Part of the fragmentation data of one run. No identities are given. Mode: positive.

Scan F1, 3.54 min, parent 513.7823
m/e,Intensity
511.2454,0.042
424.2459,0.046
423.2417,0.214
366.2214,0.163
365.2241,0.160
338.2307,0.058
337.2288,0.310
269.1655,0.065
252.1384,0.121
245.1323,0.138
240.1746,0.059
235.1473,0.247
218.1389,0.060
217.1365,0.462
183.1523,0.161
157.0826,0.046
156.0787,0.667
155.0832,0.347
137.0806,0.114
136.0770,1.000
129.1037,0.073
127.0876,0.066
120.0820,0.141
110.0728,0.158
70.0662,0.092

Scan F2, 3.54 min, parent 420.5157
m/e,Intensity
365.1978,0.071
347.1871,0.063
338.1875,0.124
320.1764,0.061
254.1643,0.056
253.1697,0.069
252.1121,0.266
237.1376,0.308
235.0856,0.062
224.1156,0.055
220.1117,0.057
213.1301,0.078
212.1421,0.062
209.1424,0.075
207.0912,0.192
200.1425,0.193
199.1852,0.059
187.1480,0.087
185.1678,0.111
185.1055,0.057
170.0630,0.060
166.0629,0.110
165.0567,0.092
159.0935,0.204
155.1199,0.060
136.0773,0.238
130.0671,0.089
129.1031,0.148
120.0818,0.126
115.0865,0.075
112.0882,0.074
111.0753,0.064
110.0727,1.000
86.0973,0.466
72.0819,0.058
70.0660,0.091

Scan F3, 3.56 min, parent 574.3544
m/e,Intensity
550.3448,0.192
434.2484,0.063
405.7351,0.076
351.1831,0.073
331.7267,0.059
301.1446,0.106
284.1438,0.145
266.1285,0.083
261.1274,0.118
257.1566,0.069
256.1491,0.116
252.1128,0.098
240.1384,0.065
239.1535,0.129
233.1487,0.107
233.1324,0.145
230.1540,0.073
229.1579,0.149
227.1782,0.062
226.1584,0.112
226.1213,0.087
211.1484,0.065
201.1262,0.073
199.1836,0.059
181.1014,0.060
173.1305,0.257
159.0934,0.082
136.0774,0.329
132.1028,0.062
129.1035,1.000
116.0715,0.070
115.0886,0.061
110.0723,0.221
86.0972,0.203
84.0815,0.202
70.0664,0.078

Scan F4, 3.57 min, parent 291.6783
m/e,Intensity
259.1596,0.114
254.1719,0.048
253.1696,0.389
217.1369,0.042
211.1460,0.067
194.1205,0.067
185.1057,0.125
121.0852,0.095
120.0820,1.000
115.0874,0.047
112.0882,0.107
103.0552,0.108
86.0980,0.052
70.0663,0.060

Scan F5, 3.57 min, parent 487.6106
m/e,Intensity
417.2505,0.089
385.2626,0.123
367.2495,0.059
350.2228,0.068
304.1669,0.044
287.1400,0.104
283.1433,0.054
260.1070,0.055
253.1701,0.082
245.1214,0.048
244.1334,0.130
233.1688,0.063
229.1611,0.049
226.1221,0.128
219.1176,0.096
217.1394,0.067
215.1412,0.054
211.1469,0.083
209.0953,0.050
191.1203,0.296
183.1508,0.196
175.1214,0.065
159.0923,0.045
141.1040,0.047
136.0780,0.127
129.1039,0.549
121.0854,0.099
120.0823,1.000
116.0728,0.057
115.0881,0.047
110.0712,0.103
104.0541,0.094
86.0977,0.304
84.0819,0.165
84.0449,0.051
70.0665,0.066

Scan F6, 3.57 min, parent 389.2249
m/e,Intensity
230.1314,0.097
213.1053,0.124
202.0888,0.062
199.1831,0.057
197.1327,0.050
187.0891,0.054
185.1082,0.075
171.0939,0.044
171.0648,0.050
170.0622,0.438
160.0963,0.111
160.0766,0.053
159.0938,1.000
158.0979,0.223
142.0673,0.074
136.0769,0.113
133.0855,0.042
132.1039,0.062
132.0820,0.260
130.0666,0.339
129.1035,0.047
120.0823,0.091
86.0969,0.192

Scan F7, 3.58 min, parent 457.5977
m/e,Intensity
314.1043,0.090
292.1696,0.078
268.1362,0.079
257.1992,0.103
254.1540,0.069
243.1517,0.080
239.1553,0.068
227.1115,0.065
215.1412,0.088
201.1260,0.105
199.0735,0.129
189.0897,0.097
187.1416,0.072
185.0975,0.065
183.1521,0.105
183.1177,0.079
180.1050,0.085
173.1293,0.064
171.0803,0.109
166.0899,0.225
159.0931,0.114
144.0696,0.073
136.0768,0.514
130.0668,0.064
129.1040,1.000
121.0851,0.075
120.0818,0.780
116.0716,0.164
115.0898,0.087
110.0729,0.176
104.0536,0.224
101.0727,0.065
86.0972,0.332
84.0825,0.345
72.0824,0.135
70.0661,0.104

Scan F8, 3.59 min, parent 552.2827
m/e,Intensity
426.2085,0.042
369.2194,0.058
351.2082,0.115
328.1422,0.052
327.1388,0.262
300.1470,0.106
299.1435,0.533
293.1176,0.144
292.1338,0.102
268.1698,0.158
247.1111,0.095
211.1471,0.134
183.1516,0.236
182.0838,0.173
165.0566,0.126
137.0805,0.097
136.0771,1.000
101.0722,0.052
84.0452,0.041

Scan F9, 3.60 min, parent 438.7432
m/e,Intensity
386.2467,0.079
374.2449,0.047
331.2008,0.040
318.1834,0.042
309.1307,0.041
251.1562,0.059
230.1528,0.062
212.1420,0.078
211.1451,0.055
205.1012,0.166
189.0770,0.158
188.0735,1.000
185.1307,0.042
185.0923,0.059
183.1515,0.150
181.1383,0.107
170.0627,0.064
167.1222,0.047
160.0949,0.066
159.0928,0.351
157.1021,0.041
146.0608,0.362
144.0815,0.091
139.1253,0.046
136.0770,0.155
132.0824,0.119
130.0666,0.061
129.1043,0.246
120.0818,0.120
110.0726,0.065
104.0532,0.070
86.0977,0.125
84.0820,0.217
70.0657,0.093

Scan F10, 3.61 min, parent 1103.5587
m/e,Intensity
1103.5591,0.366
922.4808,0.040
794.4215,0.052
777.4252,0.094
680.3615,0.079
679.3594,0.360
678.3561,1.000
660.3447,0.073
497.2798,0.093
426.2095,0.058
369.2196,0.076
327.1392,0.116
299.1440,0.050
268.1698,0.048

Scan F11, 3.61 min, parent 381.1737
m/e,Intensity
363.6691,0.074
363.1755,0.076
354.6648,0.044
321.6587,0.047
321.1576,0.172
313.1436,0.114
312.1525,0.072
299.1447,0.142
233.1062,0.104
147.0470,0.048
137.0794,0.098
136.0774,1.000
129.1044,0.044
120.0826,0.074
119.0491,0.181
107.0503,0.056
91.0555,0.169

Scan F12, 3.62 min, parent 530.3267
m/e,Intensity
525.7923,0.087
519.8113,0.129
511.7969,0.103
478.2378,0.116
444.2562,0.167
339.2070,0.084
331.1660,0.102
293.1183,0.214
292.1343,0.253
274.1790,0.086
257.1540,0.508
256.1696,0.489
254.1169,0.110
249.1632,0.083
247.1111,0.193
244.1323,0.255
235.1113,0.111
229.1583,0.516
226.1219,0.157
211.1469,0.100
207.1151,0.182
197.1313,0.304
183.1516,0.322
182.0835,0.435
165.0572,0.374
146.1196,0.184
136.0771,1.000
129.1034,0.511
123.0450,0.099
120.0821,0.912
116.0717,0.250
101.0716,0.154
86.0974,0.221
84.0820,0.112
84.0452,0.190
70.0664,0.084

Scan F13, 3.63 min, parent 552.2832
m/e,Intensity
519.3189,0.056
435.2775,0.053
426.2085,0.051
369.2188,0.061
351.2085,0.077
328.1416,0.050
327.1397,0.202
310.1440,0.041
300.1464,0.072
299.1435,0.448
293.1175,0.115
292.1321,0.065
268.1685,0.129
254.1554,0.044
247.1113,0.072
231.1263,0.067
226.1218,0.103
211.1464,0.129
197.1314,0.057
184.1547,0.044
183.1513,0.186
182.0843,0.156
165.0560,0.092
159.0938,0.048
141.0673,0.058
137.0782,0.084
136.0773,1.000
129.1036,0.351
120.0826,0.116
115.0880,0.061
110.0725,0.147
101.0722,0.055
86.0974,0.119
84.0816,0.044
84.0452,0.092
70.0658,0.071

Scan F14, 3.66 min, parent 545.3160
m/e,Intensity
511.2635,0.060
414.2201,0.069
352.1717,0.044
341.2227,0.068
316.1525,0.090
315.1498,0.469
299.1262,0.062
298.1232,0.315
287.1543,0.095
225.1051,0.071
215.1209,0.109
205.1182,0.048
204.1158,0.371
200.1420,0.091
187.0889,0.187
183.1149,0.064
182.1309,0.049
181.0629,0.054
171.0656,0.049
170.0621,0.382
160.0966,0.125
159.0936,1.000
132.1025,0.055
132.0820,0.075
130.0663,0.087

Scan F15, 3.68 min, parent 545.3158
m/e,Intensity
511.2635,0.047
414.2204,0.045
341.2234,0.066
326.1754,0.041
316.1518,0.071
315.1492,0.359
299.1244,0.049
298.1224,0.249
287.1547,0.086
270.1274,0.045
227.1061,0.062
225.1041,0.067
217.1359,0.075
215.1208,0.110
204.1155,0.329
200.1423,0.079
188.0740,0.044
187.0888,0.182
183.1156,0.060
182.1310,0.045
181.0616,0.045
171.0656,0.051
170.0621,0.357
160.0959,0.118
159.0934,1.000
132.1030,0.063
132.0814,0.078
130.0658,0.087
129.1030,0.118
120.0813,0.043

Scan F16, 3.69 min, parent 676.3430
m/e,Intensity
492.2182,0.045
467.2715,0.066
358.2031,0.086
349.1992,0.063
348.1969,0.268
330.1567,0.054
329.1539,0.284
311.1426,0.148
303.1740,0.048
284.1508,0.090
283.1477,0.355
235.1109,0.050
226.1221,0.048
207.1158,0.041
185.1303,0.286
182.0835,0.134
165.0556,0.051
157.1351,0.097
137.0797,0.094
136.0769,1.000
129.1031,0.079
120.0817,0.306
86.0969,0.074

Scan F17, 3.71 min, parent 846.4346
m/e,Intensity
846.4338,0.935
686.3654,0.045
685.3634,0.101
651.3157,0.060
650.3103,0.180
633.3021,0.041
632.3000,0.100
584.3132,0.080
556.3199,0.047
509.2566,0.053
508.2540,0.267
507.2510,1.000
490.2429,0.046
489.2400,0.165
471.2303,0.043
437.2447,0.080
410.1963,0.082
388.1920,0.048
370.1815,0.045
346.1809,0.179
341.1941,0.074
340.1909,0.418
263.1270,0.289
249.1259,0.048
245.1304,0.217
217.1356,0.177
198.1335,0.045
197.1303,0.364
169.1350,0.235
162.0773,0.044
120.0814,0.041
116.0710,0.043

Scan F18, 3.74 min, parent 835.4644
m/e,Intensity
835.4648,1.000
833.5129,0.154
832.5131,0.260
818.4428,0.069
817.4523,0.062
705.3682,0.133
704.3696,0.275
593.3341,0.079
591.2821,0.079
577.3113,0.141
576.3079,0.352
558.2985,0.104
548.3135,0.174
502.2931,0.096
463.2238,0.270
447.2647,0.219
445.2125,0.062
435.2256,0.080
419.2688,0.193
389.2078,0.242
372.1844,0.135
371.1974,0.304
354.1693,0.082
335.1832,0.180
334.1796,0.915
277.1567,0.077
260.1628,0.295
258.1125,0.152
249.1615,0.093
243.1369,0.376
242.1524,0.190
240.1004,0.194
221.0937,0.078
137.0793,0.067
136.0766,0.773
86.0968,0.075

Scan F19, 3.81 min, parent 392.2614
m/e,Intensity
245.1899,0.048
233.1686,0.170
121.0854,0.093
120.0821,1.000
86.0974,0.156

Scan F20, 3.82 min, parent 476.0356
m/e,Intensity
350.2275,0.054
245.1905,0.043
244.1339,0.042
235.1142,0.094
233.1668,0.067
226.1224,0.057
211.1484,0.050
211.1196,0.041
209.0934,0.049
207.1148,0.101
201.1267,0.080
191.1216,0.120
183.1528,0.061
173.1307,0.190
136.0782,0.077
129.1035,0.241
121.0857,0.087
120.0822,1.000
116.0723,0.050
110.0729,0.061
104.0539,0.073
86.0970,0.210
84.0818,0.099

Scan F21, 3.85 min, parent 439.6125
m/e,Intensity
342.1859,0.101
339.2104,0.044
337.2668,0.042
325.1573,0.056
294.1915,0.057
270.1898,0.052
252.1768,0.081
242.1901,0.087
235.1100,0.051
229.0987,0.120
228.1407,0.135
224.1808,0.040
212.0720,0.042
197.1700,0.101
183.1170,0.042
181.0997,0.040
175.0902,0.064
166.0893,0.225
152.1459,0.043
139.0895,0.054
136.0782,0.067
130.1087,0.059
129.1045,0.917
121.0869,0.068
120.0830,1.000
110.0726,0.052
86.0974,0.178
84.0827,0.147

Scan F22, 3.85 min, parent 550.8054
m/e,Intensity
399.2136,0.149
386.2380,0.083
365.2258,0.206
338.2333,0.081
337.2307,0.473
291.1409,0.116
290.1563,0.133
271.1686,0.082
263.1449,0.136
252.1400,0.169
245.1339,0.178
241.1237,0.229
240.1768,0.148
235.1492,0.197
233.1320,0.120
231.1203,0.209
230.1183,1.000
226.1233,0.140
219.1535,0.130
217.1377,0.407
213.1291,0.193
213.0925,0.229
183.1526,0.247
159.0944,0.095
155.0862,0.290
137.0816,0.084
136.0790,0.733
133.0654,0.107
129.1047,0.466
120.0829,0.542
110.0738,0.193
102.0555,0.095
86.0983,0.146
84.0823,0.111
72.0819,0.084
70.0668,0.192

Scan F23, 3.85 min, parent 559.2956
m/e,Intensity
519.3272,0.101
342.2127,0.182
327.1467,0.144
299.1472,0.200
268.1710,0.110
240.1403,0.107
231.1295,0.106
229.1229,0.089
228.1794,0.095
226.1242,0.128
217.1403,0.166
211.1472,0.104
201.1268,0.157
199.1827,0.154
197.1326,0.131
196.1012,0.122
185.1316,0.086
183.1541,0.213
179.0732,0.154
171.0884,0.090
169.1363,0.172
159.0930,0.208
157.1093,0.098
155.0926,0.115
144.0807,0.087
137.0746,0.096
136.0782,1.000
129.1045,0.835
120.0825,0.561
116.0717,0.190
115.0891,0.129
110.0738,0.253
86.0978,0.471
84.0825,0.225
84.0467,0.096
70.0661,0.215

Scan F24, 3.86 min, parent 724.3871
m/e,Intensity
671.3578,0.198
659.3394,0.144
658.8381,0.168
653.3477,0.099
599.3077,0.091
570.3064,0.211
562.2657,0.090
552.2720,0.119
551.7704,0.184
543.2650,0.235
542.7642,0.294
475.2302,0.257
457.2196,0.154
423.2353,0.105
391.6994,0.139
346.1855,0.173
328.1750,0.159
327.1800,0.233
326.1786,0.806
302.1781,0.110
285.1260,0.167
245.1342,0.139
234.1582,0.147
233.1552,1.000
217.1394,0.133
216.1032,0.185
215.1443,0.269
201.1282,0.109
198.0924,0.124
197.1328,0.530
187.1484,0.189
173.1321,0.133
169.1374,0.590
132.1042,0.188
120.0832,0.139
86.0983,0.206

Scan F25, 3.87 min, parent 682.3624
m/e,Intensity
535.2891,0.042
373.2253,0.214
372.2223,1.000
311.1470,0.081
284.1538,0.044
283.1511,0.202
275.1667,0.176
257.1559,0.225
243.1391,0.110
242.1277,0.071
241.1239,0.579
214.1310,0.061
213.1283,0.484
136.0783,0.184
120.0828,0.124
70.0666,0.040

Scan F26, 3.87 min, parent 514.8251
m/e,Intensity
486.2501,0.349
458.2899,0.147
458.2549,0.172
457.2885,0.624
414.2451,0.187
410.2496,0.166
386.2466,0.164
373.1620,0.264
355.1520,0.128
351.2481,0.146
342.1940,0.120
313.2308,0.183
305.1980,0.116
297.1647,0.259
295.2203,0.270
286.1272,0.186
270.1884,0.304
251.1814,0.159
242.1186,0.384
231.1758,0.424
229.1063,0.250
224.1803,0.116
221.1327,0.164
201.1109,0.175
200.1440,0.328
185.1686,0.227
183.1180,0.117
155.0845,0.323
136.0779,0.220
132.1049,0.441
129.1046,1.000
127.0887,0.136
120.0833,0.174
86.0976,0.677
84.0827,0.155
72.0824,0.270

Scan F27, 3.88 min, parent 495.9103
m/e,Intensity
494.2846,0.110
493.2181,0.073
394.1553,0.119
343.6648,0.057
342.1617,0.104
326.1834,0.062
298.1479,0.069
285.1455,0.081
257.1475,0.058
228.1397,0.066
224.0751,0.088
217.1387,0.121
207.1176,0.136
201.1282,0.107
197.1312,0.117
195.0914,0.077
183.1552,0.084
181.1078,0.057
180.1063,0.185
170.1402,0.063
169.1365,0.430
159.0946,0.081
155.0880,0.071
137.0814,0.080
136.0784,1.000
130.0677,0.071
129.1048,0.429
121.0856,0.076
120.0827,0.883
119.0513,0.057
110.0732,0.173
104.0558,0.058
86.0979,0.155
84.0821,0.129
84.0465,0.061
70.0671,0.260

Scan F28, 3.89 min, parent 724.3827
m/e,Intensity
690.3186,0.110
671.3468,0.147
659.3336,0.109
658.8326,0.130
570.3021,0.208
551.7647,0.128
543.2624,0.178
542.7598,0.266
475.2266,0.261
457.2166,0.128
423.2291,0.107
391.6974,0.133
346.1820,0.196
328.1730,0.161
327.1782,0.204
326.1766,0.708
285.1240,0.182
245.1321,0.216
234.1561,0.110
233.1537,1.000
231.1024,0.117
217.1379,0.197
216.1022,0.216
215.1424,0.330
201.1260,0.143
198.0901,0.107
197.1313,0.521
187.1466,0.213
173.1313,0.188
169.1359,0.681
136.0774,0.122
132.1038,0.206
129.1035,0.240
120.0823,0.275
102.0564,0.101
86.0976,0.345

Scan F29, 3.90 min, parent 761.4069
m/e,Intensity
759.3498,0.288
748.8851,0.220
748.3843,0.412
747.8845,0.427
683.3652,0.180
682.8652,0.355
682.3630,0.471
674.3556,0.197
673.8567,0.210
673.3541,0.451
641.3792,0.194
640.3777,0.511
632.8271,0.256
624.3235,0.181
623.8215,0.229
533.7766,0.215
526.2811,0.211
491.2690,0.183
485.7507,0.304
485.2489,0.487
410.2115,0.479
397.1729,0.379
395.2350,0.236
393.2030,0.215
392.1999,1.000
380.1782,0.493
363.1840,0.225
323.1770,0.594
296.1647,0.192
295.1454,0.405
278.1548,0.229
269.1114,0.412
226.1224,0.254
187.1110,0.206
159.1148,0.312
120.0820,0.394

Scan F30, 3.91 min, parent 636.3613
m/e,Intensity
617.3148,0.106
612.3940,0.101
600.2895,0.062
584.4000,0.040
529.2877,0.045
504.2287,0.078
487.2014,0.042
470.2433,0.091
390.1841,0.059
359.2099,0.060
357.1581,0.113
342.1831,0.062
340.1334,0.049
284.1440,0.096
280.1419,0.152
279.1388,1.000
261.1281,0.069
256.1494,0.073
246.1485,0.088
243.1134,0.084
233.1328,0.121
229.0966,0.058
228.1397,0.091
147.0783,0.146
136.0774,0.095
130.0523,0.091
129.1045,0.047
120.0819,0.054
86.0973,0.060
70.0665,0.089

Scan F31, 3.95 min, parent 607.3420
m/e,Intensity
568.3385,0.058
567.8374,0.116
567.3364,0.180
553.3403,0.057
503.8108,0.045
503.3090,0.065
489.3091,0.050
432.7679,0.049
397.2327,0.066
342.1797,0.093
298.1730,0.085
295.1600,0.085
262.1594,0.105
261.1563,0.478
237.1327,0.050
234.1647,0.162
233.1620,0.897
229.0973,0.077
217.1338,0.086
216.1313,0.105
211.1411,0.133
201.1034,0.057
184.1496,0.052
183.1468,0.408
182.0787,0.309
169.1308,0.071
165.0522,0.220
136.0735,0.362
129.0996,0.172
123.0416,0.050
121.0827,0.086
120.0787,1.000
104.0506,0.117
101.0696,0.043
86.0947,0.208
70.0639,0.082

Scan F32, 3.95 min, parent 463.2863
m/e,Intensity
245.1836,0.177
233.1613,0.087
220.1127,0.053
219.1098,0.313
192.1180,0.124
191.1153,0.810
121.0817,0.100
120.0787,1.000
86.0953,0.189

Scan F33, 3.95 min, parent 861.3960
m/e,Intensity
685.3471,0.073
664.3109,0.133
660.3255,0.061
646.2991,0.057
584.2998,0.079
523.2564,0.061
522.2574,0.177
521.2544,0.721
503.2432,0.096
497.2660,0.093
437.2348,0.057
426.1975,0.156
421.2041,0.086
369.2087,0.059
351.1710,0.218
350.1669,1.000
346.1714,0.152
340.1824,0.293
328.1340,0.112
327.1304,0.541
300.1385,0.089
299.1355,0.424
277.1358,0.311
268.1624,0.055
253.1150,0.161
245.1249,0.131
217.1306,0.084
197.1259,0.227
185.0895,0.231
176.0890,0.080
169.1310,0.146
166.0839,0.059
157.0949,0.111
136.0732,0.207
120.0786,0.077
70.0641,0.059

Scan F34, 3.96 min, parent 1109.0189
m/e,Intensity
1109.0189,0.793
1100.0104,0.041
1007.9875,0.050
1007.4856,0.066
1006.9777,0.053
1006.4733,0.061
952.9515,0.048
952.4513,0.115
951.9503,0.233
951.4492,0.431
950.9468,0.479
846.4030,0.056
845.9014,0.102
845.4000,0.130
737.3733,0.094
624.2918,0.064
546.2676,0.114
527.2399,0.113
422.2351,0.135
416.2323,0.257
415.2296,1.000
413.1982,0.079
394.2405,0.054
318.1771,0.086
316.1462,0.102
309.1513,0.073
213.1036,0.040
212.1002,0.415
211.1416,0.266
205.0943,0.054
184.1058,0.062
183.1467,0.187
86.0948,0.048

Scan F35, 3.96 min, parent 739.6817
m/e,Intensity
678.3100,0.055
527.2371,0.052
422.2361,0.067
416.2331,0.078
415.2290,0.224
394.2392,0.052
340.1868,0.045
325.1814,0.054
318.1768,0.099
316.1468,0.086
309.1499,0.073
213.1116,0.059
212.1000,0.487
211.1409,0.224
206.0977,0.064
205.0944,0.453
203.0628,0.139
197.1264,0.062
189.0714,0.126
188.0679,1.000
184.1058,0.088
183.1460,0.375
175.0699,0.054
169.1310,0.066
167.0786,0.068
159.0901,0.181
146.0582,0.128
144.0782,0.056
136.0726,0.083
129.1001,0.174
120.0780,0.066
116.0688,0.049
104.0512,0.061
86.0949,0.149
84.0803,0.047
70.0643,0.088

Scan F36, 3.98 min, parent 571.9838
m/e,Intensity
549.3356,0.185
532.3135,0.143
503.7586,0.186
465.2468,0.178
464.2474,0.455
463.2874,0.272
435.2962,0.169
371.2284,0.171
365.1853,0.265
354.2014,0.146
352.1710,0.146
351.1662,0.570
350.2096,0.239
347.1727,0.244
332.2119,0.230
331.7117,0.401
329.1385,0.162
253.1583,0.302
252.1008,0.704
237.1274,0.591
227.1684,0.312
226.1112,0.226
215.1307,0.172
209.1348,0.170
207.0807,0.209
199.1742,0.625
187.1386,0.246
182.0752,0.297
166.0547,0.201
165.0496,0.279
136.0709,0.556
120.0760,0.503
115.0813,0.172
110.0670,1.000
86.0934,0.502
70.0626,0.207

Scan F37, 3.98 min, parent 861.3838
m/e,Intensity
857.9705,0.061
685.3344,0.095
665.3028,0.062
664.2976,0.197
646.2847,0.102
584.2884,0.117
556.2958,0.059
523.2474,0.061
522.2476,0.252
521.2444,1.000
503.2346,0.140
489.2211,0.057
437.2265,0.090
424.1935,0.090
388.1748,0.062
370.1647,0.066
351.1642,0.082
350.1600,0.419
347.1694,0.056
346.1660,0.216
341.1806,0.077
340.1762,0.434
328.1306,0.058
327.1234,0.215
299.1300,0.163
277.1305,0.430
253.1106,0.087
245.1195,0.211
217.1259,0.171
197.1223,0.408
185.0856,0.084
176.0861,0.135
169.1285,0.225
136.0714,0.126
120.0759,0.089
116.0674,0.058

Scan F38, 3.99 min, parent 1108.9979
m/e,Intensity
1108.9956,0.582
952.4291,0.183
951.9312,0.237
951.4276,0.370
950.9278,0.289
857.9665,0.122
857.4694,0.490
856.9692,0.848
845.8804,0.138
845.3856,0.097
821.3873,0.081
770.3954,0.087
761.7036,0.099
737.3602,0.119
640.3445,0.126
546.2552,0.106
538.2618,0.078
527.2291,0.098
481.2667,0.102
480.2620,0.435
463.2558,0.132
462.2507,0.221
422.2283,0.156
416.2262,0.241
415.2207,1.000
413.1900,0.091
337.2410,0.084
318.1734,0.111
316.1406,0.136
213.0980,0.088
212.0961,0.466
211.1361,0.301
205.0899,0.082
183.1430,0.211
136.0706,0.102
86.0935,0.128

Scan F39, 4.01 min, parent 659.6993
m/e,Intensity
652.8782,0.126
652.3713,0.149
617.3396,0.085
616.8338,0.125
596.3353,0.169
595.8309,0.241
552.8065,0.094
539.7933,0.129
539.2912,0.240
496.7728,0.185
496.2699,0.268
464.2652,0.152
440.2326,0.263
439.7319,0.494
425.7361,0.103
315.1342,0.161
298.1070,0.222
287.1413,0.084
270.1135,0.094
242.1422,0.086
231.1625,0.213
204.1053,0.126
200.1328,0.347
183.1054,0.110
169.0923,0.093
160.0889,0.132
159.0862,1.000
132.0959,0.114
132.0764,0.108
130.1015,0.082
130.0604,0.356
129.0973,0.762
120.0755,0.095
101.0668,0.298
86.0931,0.223
84.0407,0.095

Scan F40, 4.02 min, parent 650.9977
m/e,Intensity
602.3420,0.075
462.2488,0.096
417.1592,0.113
374.1602,0.075
337.2405,0.082
326.1594,0.082
316.1512,0.074
298.1664,0.084
256.1369,0.105
248.1367,0.135
247.1351,0.383
245.1191,0.206
243.1306,0.078
240.1220,0.093
228.0994,0.142
227.0936,0.295
220.1461,0.137
219.1411,0.687
217.1247,0.217
216.0919,0.074
212.0974,0.084
201.1161,0.075
199.1015,0.150
197.1254,0.078
186.1175,0.093
169.0913,0.202
159.0816,0.075
155.0758,0.076
141.0966,0.184
136.0699,0.098
129.0959,0.195
126.0145,0.080
121.0785,0.106
120.0759,1.000
86.0931,0.101
70.0622,0.166

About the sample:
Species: Mus musculus
Instrument: impact
Run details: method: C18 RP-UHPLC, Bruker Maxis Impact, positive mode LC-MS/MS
